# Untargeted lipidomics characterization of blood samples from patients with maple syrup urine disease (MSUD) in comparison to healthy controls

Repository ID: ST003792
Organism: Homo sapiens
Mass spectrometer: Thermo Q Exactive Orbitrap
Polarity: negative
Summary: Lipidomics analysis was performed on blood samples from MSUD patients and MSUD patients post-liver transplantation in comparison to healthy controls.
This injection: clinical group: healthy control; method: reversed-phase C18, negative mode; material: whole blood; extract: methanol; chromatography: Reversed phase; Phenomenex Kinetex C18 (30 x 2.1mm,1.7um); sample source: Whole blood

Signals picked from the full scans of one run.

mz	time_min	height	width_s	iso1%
204.940	1.14	5.6e3	4	-
283.192	1.14	8.3e3	2	-
398.982	1.14	6.4e3	5	-
303.145	1.14	5.5e3	2	-
432.312	1.15	3.5e4	4	38
392.977	1.16	1.4e4	4	-
447.134	1.16	1.0e4	26	-
341.109	1.16	8.1e3	4	-
140.034	1.16	7.9e3	4	-
476.979	1.16	7.6e3	2	-
237.916	1.16	7.4e3	12	-
236.971	1.16	1.7e5	109	-
221.154	1.16	6.3e4	5	14
347.259	1.16	1.9e4	4	-
159.076	1.16	6.0e3	4	-
175.087	1.17	8.9e3	8	-
205.123	1.17	7.4e3	14	-
298.932	1.17	7.2e3	3	-
141.055	1.17	6.4e3	6	-
270.170	1.18	5.3e3	7	-
271.156	1.18	5.2e3	4	-
281.140	1.18	1.3e4	6	-
125.034	1.18	6.7e3	3	-
264.136	1.18	6.3e3	5	-
226.145	1.19	1.1e4	35	-
165.091	1.19	6.6e3	17	-
449.255	1.20	8.9e4	3	32
462.964	1.20	3.0e4	3	-
418.974	1.20	2.4e4	5	-
255.247	1.20	1.1e4	7	-
240.968	1.20	8.5e3	18	-
148.076	1.20	8.2e3	12	-
180.066	1.20	6.8e3	15	-
249.136	1.20	6.3e3	4	-
295.228	1.21	1.4e5	6	19
453.323	1.21	5.4e4	5	34
225.136	1.21	5.7e3	4	-
267.114	1.22	1.1e5	8	21
297.125	1.23	1.8e4	4	-
141.018	1.23	8.8e3	6	-
720.333	1.23	7.4e3	2	-
194.905	1.24	6.3e4	51	-
143.990	1.24	1.3e4	50	-
346.177	1.24	7.9e3	3	-
262.095	1.24	7.6e3	3	-
229.181	1.24	5.8e3	10	-
291.125	1.24	2.9e4	5	41
291.197	1.24	1.4e4	5	-
316.890	1.24	1.1e4	23	-
477.322	1.24	8.5e3	13	-
282.244	1.24	7.1e3	7	-
343.213	1.24	7.0e3	3	-
257.212	1.24	6.5e3	6	-
210.113	1.24	6.1e3	5	-
141.020	1.24	6.1e3	4	-
361.238	1.24	5.2e3	6	-
605.239	1.25	2.1e4	4	-
426.286	1.25	1.1e4	3	-
162.930	1.25	6.0e3	10	-
223.170	1.26	5.7e4	3	17
267.197	1.26	3.1e4	4	-
187.061	1.26	8.8e3	10	-
202.987	1.26	7.6e3	17	-
581.241	1.26	7.2e3	2	-
255.124	1.26	7.0e3	4	-
621.212	1.26	6.2e3	2	-
325.239	1.26	8.8e3	11	-
445.187	1.26	6.7e3	12	-
220.996	1.26	6.1e3	3	-
401.302	1.27	3.6e4	4	-
594.342	1.27	2.6e4	4	32
349.239	1.27	1.7e4	6	-
663.311	1.27	9.6e3	2	-
177.967	1.27	8.4e3	16	-
181.009	1.27	6.9e3	22	-
279.158	1.27	5.8e3	3	-
350.210	1.28	3.8e4	4	-
363.255	1.28	2.1e4	7	-
229.119	1.28	9.0e3	3	-
592.326	1.28	8.0e3	2	-
329.161	1.28	6.2e3	5	-
319.264	1.28	1.8e4	7	31
402.286	1.28	1.4e4	4	-
283.137	1.28	1.1e4	5	-
272.231	1.29	1.2e4	7	-
313.156	1.29	1.1e4	4	-
255.247	1.29	9.8e3	4	-
327.218	1.29	5.8e3	10	-
141.055	1.29	5.7e3	3	-
521.349	1.30	7.9e3	3	-
197.081	1.30	7.2e3	13	-
325.120	1.30	1.4e4	5	-
407.280	1.30	1.0e4	8	-
277.145	1.30	9.0e3	19	-
136.075	1.30	7.5e3	9	-
255.088	1.30	7.4e3	6	-
351.215	1.30	6.4e3	3	-
146.045	1.30	5.6e3	9	-
489.213	1.31	3.5e4	11	-
431.317	1.31	2.8e4	4	29
